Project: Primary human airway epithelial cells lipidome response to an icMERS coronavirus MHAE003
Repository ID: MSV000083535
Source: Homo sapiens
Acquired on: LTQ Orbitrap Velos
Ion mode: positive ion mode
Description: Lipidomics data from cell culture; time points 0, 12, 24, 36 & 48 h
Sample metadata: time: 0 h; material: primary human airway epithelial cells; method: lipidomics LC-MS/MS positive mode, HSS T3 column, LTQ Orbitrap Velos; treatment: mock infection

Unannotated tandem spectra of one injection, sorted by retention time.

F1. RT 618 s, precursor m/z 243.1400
173.2230   5; 185.1930   5; 187.2274   10; 215.2154   100; 215.9079   10; 225.2751   31; 226.2025   7

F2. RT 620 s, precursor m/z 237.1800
116.9677   56; 134.9781   8; 179.1426   6; 195.0355   100; 219.1373   7; 219.1735   7; 237.1835   69

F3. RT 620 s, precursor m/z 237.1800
95.0949   4; 109.1110   9; 119.1071   6; 123.1478   10; 135.0717   7; 139.1830   8; 153.1768   13; 167.1505   8; 179.1748   33; 180.2212   6; 181.1900   16; 195.2011   100; 201.2418   11

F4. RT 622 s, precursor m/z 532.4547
281.3350   13; 420.4775   100; 421.1434   6; 514.5795   6

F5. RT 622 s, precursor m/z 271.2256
123.1437   6; 135.1600   6; 149.1355   20; 175.2286   6; 187.1389   8; 189.2292   6; 199.2057   7; 211.1997   11; 213.2713   13; 215.0940   44; 225.2432   16; 229.2470   22; 253.2881   100; 254.3000   17

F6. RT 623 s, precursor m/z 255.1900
153.1730   6; 195.2509   81; 209.2644   19; 237.2553   100; 238.1892   10

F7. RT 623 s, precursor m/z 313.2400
121.1367   18; 123.0956   24; 137.0747   20; 143.0869   23; 149.1582   61; 151.1924   15; 168.9970   17; 173.1930   16; 191.2432   28; 197.2377   22; 213.2666   36; 257.1469   78; 267.2846   100; 270.7743   25

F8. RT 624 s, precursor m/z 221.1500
99.1267   8; 119.1109   6; 133.1195   7; 135.1736   18; 147.1655   4; 149.1658   11; 161.1579   9; 164.1870   5; 165.2089   45; 175.1991   9; 177.2046   12; 179.1810   9; 203.2011   100; 203.8408   18

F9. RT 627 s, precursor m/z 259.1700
109.1430   14; 135.0919   33; 137.1812   34; 149.1820   48; 151.1915   10; 163.0674   28; 175.2026   45; 185.2039   24; 189.1776   35; 199.1502   13; 203.2102   96; 215.2335   35; 217.2750   51; 231.2732   100

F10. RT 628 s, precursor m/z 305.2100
149.1174   8; 151.1664   4; 177.2127   6; 203.1826   7; 231.2044   5; 245.2613   9; 249.2567   9; 259.2529   8; 269.2724   17; 277.2395   7; 287.2967   100; 288.1212   6

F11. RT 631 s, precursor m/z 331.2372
101.0595   1; 149.0594   10; 163.1114   1; 175.0151   11; 209.1169   1; 227.0462   1; 231.0774   3; 247.1802   5; 248.1637   1; 257.1667   1; 275.0674   3; 277.1903   2; 313.1791   2; 331.2377   100

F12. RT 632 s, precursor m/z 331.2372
149.1395   21; 175.0904   14; 209.2108   32; 231.1604   15; 247.2627   18; 257.2412   7; 273.2860   8; 275.1116   51; 285.3213   10; 287.3343   11; 299.3012   6; 303.3416   6; 313.3243   100; 314.3422   6

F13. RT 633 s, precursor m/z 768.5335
302.2654   7; 385.3619   52; 467.4555   100; 585.5361   64; 750.7272   7

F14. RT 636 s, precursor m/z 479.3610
308.1964   65; 374.2431   43; 392.2534   100; 402.2380   6

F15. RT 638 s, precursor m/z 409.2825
140.1725   13; 308.3815   7; 351.4280   6; 363.3881   10; 373.4191   5; 374.4531   9; 377.4432   7; 391.4660   75; 392.4255   100

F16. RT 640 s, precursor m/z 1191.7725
602.6004   27; 612.8816   30; 619.5109   37; 632.1399   27; 688.4039   34; 793.6277   29; 932.7100   29; 943.8066   38; 972.8719   32; 1047.5972   93; 1081.9697   41; 1092.0264   100; 1142.7769   73; 1191.7635   88

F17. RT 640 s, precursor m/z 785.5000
374.4036   8; 392.4340   39; 393.4577   100; 394.4407   65; 497.5393   6; 508.5579   7; 655.7679   8; 672.8647   7; 673.8285   13; 708.7338   7; 753.7009   12; 767.6235   56; 768.5563   18; 777.4048   12

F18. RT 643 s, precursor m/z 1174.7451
441.5030   25; 503.1855   20; 585.9438   23; 622.5579   21; 630.3260   35; 676.8619   35; 768.4325   100; 790.6401   29; 826.3707   24; 886.9440   49; 981.5538   67; 1148.4722   81; 1163.6130   71; 1166.8502   54

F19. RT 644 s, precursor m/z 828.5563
224.0559   29; 540.0607   28; 547.6147   37; 586.4139   33; 605.7454   32; 610.6446   37; 633.5335   33; 643.8931   61; 646.7128   36; 716.7925   27; 741.7008   100; 768.8837   42; 802.5511   26; 811.1648   33

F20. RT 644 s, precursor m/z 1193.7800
583.5581   48; 639.1210   34; 668.5365   34; 814.0463   39; 817.5372   37; 869.8867   45; 901.1394   36; 906.3062   33; 968.5399   61; 1022.7572   49; 1027.0709   71; 1111.2244   45; 1142.0060   31; 1187.8969   100

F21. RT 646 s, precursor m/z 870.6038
323.3804   8; 479.4237   6; 566.4885   5; 587.7147   6; 604.1185   7; 643.4330   5; 685.8932   100; 731.8788   6; 785.7955   9; 797.8656   7; 803.7072   23; 829.1721   7; 838.7889   7; 852.8024   19

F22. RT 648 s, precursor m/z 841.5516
449.3730   32; 450.3321   100; 505.5546   24; 583.6698   25; 656.2343   33; 656.8689   53; 728.8951   45; 729.7969   22; 756.3130   22; 783.7935   58; 797.6349   41; 809.8696   44; 823.6376   29; 824.6458   69

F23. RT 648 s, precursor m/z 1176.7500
246.2049   64; 464.5373   77; 646.2621   84; 787.5922   67; 794.7953   100; 815.8574   68; 918.8210   95; 1017.0844   73; 1035.1859   71; 1042.8345   74; 1049.5667   87; 1060.9952   82; 1069.8010   61; 1089.9757   82

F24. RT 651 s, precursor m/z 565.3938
156.1590   14; 174.2110   30; 392.3994   100; 547.5176   60

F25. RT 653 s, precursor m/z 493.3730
392.3629   100; 393.3771   19; 394.4161   10; 476.5244   5

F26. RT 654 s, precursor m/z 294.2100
155.9820   4; 176.1851   5; 195.1557   6; 197.2237   4; 201.8219   7; 211.9664   4; 220.2642   8; 221.2188   5; 247.2252   4; 248.1711   6; 259.2126   12; 276.3284   100

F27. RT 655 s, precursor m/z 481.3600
392.3670   23; 393.3605   100; 394.3525   36; 462.4943   4; 463.3877   7

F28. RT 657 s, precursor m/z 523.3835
132.1509   100; 392.3863   11; 393.3565   9; 410.4452   22; 411.4198   13; 421.2706   7; 449.4635   19; 463.4191   11; 465.5583   17; 478.5768   10; 491.3469   8; 504.7782   7; 505.4713   41; 506.4393   7

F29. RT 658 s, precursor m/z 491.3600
100.1120   52; 308.1965   32; 374.2431   26; 379.2683   10; 392.2535   100

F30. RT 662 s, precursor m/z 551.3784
142.1350   5; 160.1420   13; 392.4236   100; 520.6447   4; 533.5839   40

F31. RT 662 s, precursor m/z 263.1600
113.0594   6; 135.0800   5; 141.0905   5; 149.0592   19; 175.1110   3; 189.1268   7; 203.1425   4; 205.1580   3; 217.1215   7; 217.1586   4; 235.1319   4; 245.1530   45; 245.1902   3; 263.1628   100

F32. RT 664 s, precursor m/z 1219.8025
506.4796   62; 670.7025   33; 706.9407   73; 865.9423   50; 868.9456   34; 1095.7958   35; 1104.2986   45; 1131.5406   66; 1133.2562   45; 1160.0524   100; 1174.6644   49; 1189.1350   59; 1201.8970   43; 1210.6458   36

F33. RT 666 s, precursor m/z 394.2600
239.1982   6; 281.1952   19; 282.1992   7; 308.1965   13; 309.1992   48; 310.2020   100; 376.2487   59; 394.2585   34

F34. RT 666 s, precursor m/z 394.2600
281.3196   9; 309.3359   11; 310.3327   5; 374.4131   4; 375.4007   100; 376.3670   55

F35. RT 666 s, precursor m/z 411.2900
221.2152   5; 233.2612   10; 245.2393   5; 271.3043   4; 295.3544   5; 309.2590   9; 351.3537   17; 365.4355   7; 392.4434   11; 393.4367   100; 394.3929   25; 402.7447   7

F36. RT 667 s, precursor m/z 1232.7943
345.4219   21; 487.4083   21; 850.3198   29; 961.2963   100; 985.7783   20; 1110.7672   31; 1143.7499   37; 1145.9482   45; 1157.3531   34; 1160.0254   34; 1174.4214   48; 1195.0903   33; 1207.5756   22; 1215.1501   65

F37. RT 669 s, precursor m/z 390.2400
223.2008   5; 306.2908   100; 307.2531   21; 362.3451   6

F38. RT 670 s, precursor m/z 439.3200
140.1425   4; 309.1985   11; 310.2021   18; 375.2457   9; 376.2495   21; 383.1388   8; 393.2550   19; 394.2595   100

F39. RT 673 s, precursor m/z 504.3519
113.1488   6; 391.4516   14; 392.4144   100; 393.3100   8; 459.4759   4; 486.5242   12; 487.4402   6

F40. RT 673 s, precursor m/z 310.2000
102.0915   1; 207.1123   6; 208.1157   12; 209.1181   13; 224.1384   4; 225.1424   8; 226.1445   9; 263.1069   1; 281.1161   6; 282.1199   2; 292.1910   1; 293.1749   1; 310.2022   100

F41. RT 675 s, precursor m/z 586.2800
195.0794   100; 299.2120   15; 300.2062   6; 392.3515   30; 543.0263   8; 567.5499   4; 568.5273   6; 569.5063   10

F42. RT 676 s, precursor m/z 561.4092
392.4400   100; 393.3550   7; 448.5391   6; 449.4970   10; 475.5333   4; 503.5863   10; 532.6696   97; 533.6968   45; 543.4088   13

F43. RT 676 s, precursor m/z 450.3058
129.9030   5; 158.0120   5; 164.1222   5; 239.1509   4; 290.1710   7; 308.1964   55; 374.2436   27; 392.2528   100; 397.2370   5; 450.3087   7

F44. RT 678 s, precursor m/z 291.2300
123.1165   4; 149.0592   10; 151.0722   6; 207.1123   4; 207.1362   6; 221.1504   100; 234.1230   5; 273.1847   6; 291.2291   61

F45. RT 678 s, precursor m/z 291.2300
135.1009   5; 149.1408   14; 151.1823   6; 169.2079   20; 203.2556   5; 207.2551   14; 231.2933   6; 233.2780   6; 234.2568   9; 235.2221   15; 245.3032   14; 249.3024   7; 273.3178   100; 274.1761   10

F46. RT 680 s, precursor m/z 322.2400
123.1433   33; 149.1799   25; 170.1598   11; 184.0979   52; 196.2054   24; 207.2532   11; 210.2531   36; 211.1909   19; 221.2822   100; 252.2791   39; 264.3051   45; 290.3549   32; 293.3531   23; 305.3474   72

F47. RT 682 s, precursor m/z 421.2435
140.1430   7; 281.2441   13; 291.1932   10; 308.2550   4; 376.2587   100

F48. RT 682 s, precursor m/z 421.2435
319.3169   100; 337.2855   18; 375.4503   8; 376.4291   52; 403.4268   10; 404.4634   9

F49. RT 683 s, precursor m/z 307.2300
231.2925   5; 247.3027   5; 251.3133   5; 261.2461   4; 271.2717   30; 289.3264   100; 299.0387   4

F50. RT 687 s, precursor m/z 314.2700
128.0115   11; 141.1833   11; 158.1674   13; 170.1459   13; 193.1736   10; 229.2230   15; 230.2679   10; 253.2750   13; 258.3172   45; 263.0070   9; 273.3392   12; 280.0822   12; 297.3625   100; 306.0672   17

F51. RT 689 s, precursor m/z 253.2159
109.1400   10; 112.1187   5; 139.1297   32; 151.1470   24; 163.1330   8; 169.1861   17; 171.1940   8; 178.2286   19; 179.2253   19; 193.2131   22; 197.2517   50; 225.2681   24; 236.2956   100

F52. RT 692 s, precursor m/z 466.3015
319.2696   31; 320.2741   20; 337.2681   5; 420.7701   9; 421.4008   100; 422.3282   90; 422.9824   6

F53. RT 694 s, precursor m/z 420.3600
139.9687   23; 195.2385   9; 307.3514   23; 322.3555   6; 336.4010   7; 357.4134   10; 360.4101   6; 364.2484   9; 375.0124   19; 376.3817   22; 384.7325   6; 388.2731   10; 402.4254   100; 403.4833   22

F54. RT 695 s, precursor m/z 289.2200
149.1580   8; 167.1408   12; 215.2435   7; 219.1180   4; 229.1936   6; 231.2425   18; 233.2445   11; 243.3027   16; 253.3069   5; 261.2982   11; 271.2982   100

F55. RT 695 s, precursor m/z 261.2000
121.1169   4; 135.1156   12; 139.1451   18; 149.1459   15; 173.1962   5; 175.2270   6; 191.1287   20; 203.2596   19; 205.2411   21; 219.2441   11; 233.2026   60; 243.2714   100; 244.0898   9

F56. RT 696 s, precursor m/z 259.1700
149.1364   54; 173.1703   6; 185.1836   24; 187.1957   7; 189.1311   15; 201.2403   28; 202.1633   5; 203.2178   71; 215.2705   11; 217.2725   40; 223.1537   5; 241.2769   100; 242.2635   11

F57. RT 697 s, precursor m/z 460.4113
140.1603   10; 321.3580   26; 348.4016   100; 404.3720   5

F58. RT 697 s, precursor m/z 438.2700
96.0804   11; 308.1965   30; 309.1992   71; 338.2332   13; 374.2403   7; 375.2462   56; 392.2550   10; 393.2564   100

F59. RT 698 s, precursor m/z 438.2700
338.4104   7; 392.3732   14; 393.3402   100; 394.0320   7; 420.4399   10; 421.3803   68

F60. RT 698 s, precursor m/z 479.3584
325.3857   13; 367.3775   100; 392.3996   44; 461.4794   7

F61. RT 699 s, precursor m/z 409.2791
140.1734   6; 287.2388   12; 296.3239   8; 307.2553   8; 335.3679   8; 349.2811   9; 351.3517   8; 353.4388   7; 363.3063   20; 373.4207   13; 377.4572   11; 390.4044   25; 391.3769   100; 392.3267   12

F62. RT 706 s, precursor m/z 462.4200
209.2352   100; 210.2499   73; 351.8440   14; 443.6601   14; 444.4881   91; 445.3719   11

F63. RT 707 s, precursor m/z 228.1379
73.0175   4; 100.0856   6; 123.1604   17; 138.0291   11; 152.1946   7; 168.2051   24; 176.1019   9; 186.0774   17; 187.2073   16; 192.2388   73; 193.2279   79; 194.0949   6; 198.1752   7; 211.2037   100

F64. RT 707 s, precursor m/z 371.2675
231.2284   16; 255.2089   13; 269.2668   21; 297.3061   16; 311.3199   22; 313.3747   18; 315.2420   98; 325.3163   27; 329.2003   13; 335.3350   13; 339.3011   26; 353.3807   100; 354.3744   21; 355.1942   69

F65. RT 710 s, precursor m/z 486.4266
347.4312   26; 373.4521   11; 374.4622   100; 375.3693   7; 384.4734   4; 423.4539   15; 426.3720   5; 441.5323   13; 451.2588   12; 468.5217   27; 469.4177   23

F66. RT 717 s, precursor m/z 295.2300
123.1592   5; 149.1702   9; 237.2841   6; 238.2728   6; 239.2352   6; 259.2574   14; 267.2956   5; 277.2676   100; 278.1938   10

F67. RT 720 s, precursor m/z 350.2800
149.1364   20; 150.1749   7; 184.1831   45; 238.2643   13; 266.2583   8; 293.3228   7; 294.2639   9; 304.1406   8; 305.3656   30; 314.3457   8; 315.3637   5; 322.3293   8; 332.3388   100; 333.3529   87

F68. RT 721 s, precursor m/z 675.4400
109.1010   4; 133.0854   28; 140.1431   13; 177.1113   6; 227.1999   100; 603.4095   10

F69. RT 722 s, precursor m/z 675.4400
227.2696   17; 562.5930   7; 563.5486   9; 603.6021   5; 657.8633   11; 658.7188   60; 667.1039   100; 667.7172   15

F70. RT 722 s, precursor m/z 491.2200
376.3578   9; 378.3416   34; 379.3512   17; 391.3513   6; 392.3607   58; 393.2031   7; 433.4337   10; 435.3417   14; 446.4328   17; 449.2910   12; 459.5096   6; 472.4817   13; 473.5026   37; 474.3213   100

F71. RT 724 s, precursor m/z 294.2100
221.2041   57; 234.2466   4; 277.3147   100

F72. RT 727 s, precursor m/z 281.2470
123.1378   11; 149.1819   4; 167.1658   4; 181.2341   4; 205.2117   6; 207.2407   7; 221.2798   5; 223.2696   8; 225.2711   6; 235.2561   8; 245.2961   29; 263.3156   100; 264.1974   7

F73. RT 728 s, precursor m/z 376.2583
230.8851   39; 274.2985   6; 275.2733   8; 292.1884   10; 293.2832   42; 302.2983   28; 320.3820   9; 330.8512   5; 332.3918   5; 340.4004   10; 344.3301   7; 358.3927   100; 359.3982   12; 361.3423   8

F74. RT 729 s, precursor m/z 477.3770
102.1276   6; 211.1295   6; 305.2439   2; 323.2545   13; 365.2525   31; 477.3769   100

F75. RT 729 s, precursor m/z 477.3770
211.2689   5; 323.3947   23; 365.3818   100; 366.0719   7; 390.4492   5; 459.4951   12; 460.4456   5

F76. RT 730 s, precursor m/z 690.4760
536.5598   7; 577.5896   30; 578.5392   79; 579.5340   7; 616.7527   9; 618.6259   15; 643.6500   97; 644.6940   13; 658.4749   7; 672.7465   29; 673.6530   13; 675.6245   100; 676.6875   12; 681.7221   10

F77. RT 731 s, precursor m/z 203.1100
135.0803   1; 161.0958   29; 175.0756   1; 175.1115   9; 203.1065   100

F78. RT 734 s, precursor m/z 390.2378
223.2498   4; 306.3527   100; 307.2465   23; 362.4135   6

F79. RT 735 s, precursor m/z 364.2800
149.0591   7; 195.1792   8; 253.2731   7; 266.2006   7; 290.2519   14; 291.3401   6; 308.2207   9; 319.3625   11; 328.3333   6; 329.3370   6; 332.2646   12; 345.4085   11; 346.3546   100; 347.3117   34

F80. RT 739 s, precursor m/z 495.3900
341.4117   9; 362.4482   27; 366.4174   6; 383.3885   100; 392.4441   19; 405.4742   5; 437.4225   20; 448.5263   38; 477.4944   20; 478.5305   49

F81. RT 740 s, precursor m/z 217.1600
121.1390   5; 133.1501   8; 135.1027   100; 147.1417   16; 149.1412   21; 155.1366   7; 156.0358   7; 158.1949   9; 175.1721   40; 176.0849   6

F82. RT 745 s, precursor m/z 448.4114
140.1698   100; 337.2873   12; 385.4639   5; 390.3914   47; 392.4661   8; 403.3789   5; 430.3704   27; 431.3484   15; 432.2721   13

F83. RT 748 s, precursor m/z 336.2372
179.1250   4; 220.2261   5; 234.2950   4; 235.1868   12; 252.3179   4; 265.3113   21; 266.3048   22; 280.1162   6; 291.2344   96; 300.3576   7; 304.3300   41; 318.3094   100; 319.3116   21

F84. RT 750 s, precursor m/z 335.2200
119.1255   7; 217.2404   6; 233.2143   6; 265.3080   45; 303.3365   62; 303.9702   5; 317.3103   100; 317.9862   8

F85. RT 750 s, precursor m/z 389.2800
261.2581   4; 289.3117   6; 305.2079   4; 306.2619   100; 307.2939   16; 326.2741   8; 329.3784   4; 333.4082   7; 343.4185   12; 344.6518   6; 362.4082   8; 371.4254   93; 373.4394   7

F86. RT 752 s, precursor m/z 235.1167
113.0758   8; 123.0986   7; 135.1620   10; 149.1691   19; 151.1798   7; 165.1775   6; 167.0674   26; 177.1562   8; 179.0165   47; 207.1584   6; 217.2337   100

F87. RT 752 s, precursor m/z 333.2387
149.1150   5; 205.1897   5; 211.2056   9; 245.2694   9; 255.2740   14; 263.2792   6; 273.3087   26; 275.2810   5; 277.3097   5; 287.3355   5; 297.3254   5; 315.3601   100; 316.3558   6

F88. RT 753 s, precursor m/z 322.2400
121.1042   12; 122.9534   7; 198.2520   8; 221.2490   9; 233.2836   7; 264.2799   14; 265.3094   10; 266.2993   10; 290.3465   8; 291.2995   8; 303.3600   54; 304.3472   100; 305.3797   18; 307.3806   6

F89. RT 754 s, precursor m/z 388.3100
343.3341   6; 371.4573   100; 372.0773   13; 373.4606   6

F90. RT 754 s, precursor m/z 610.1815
149.0445   16; 167.0551   6; 221.0837   25; 227.1999   10; 239.0942   15; 281.0504   12; 285.0090   27; 299.0609   22; 344.9754   6; 355.0689   100; 400.9839   9; 415.0354   10; 418.9939   8

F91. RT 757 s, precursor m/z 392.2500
289.3209   9; 290.3193   6; 306.3257   7; 307.3472   27; 308.3599   24; 374.3913   100; 375.1428   8
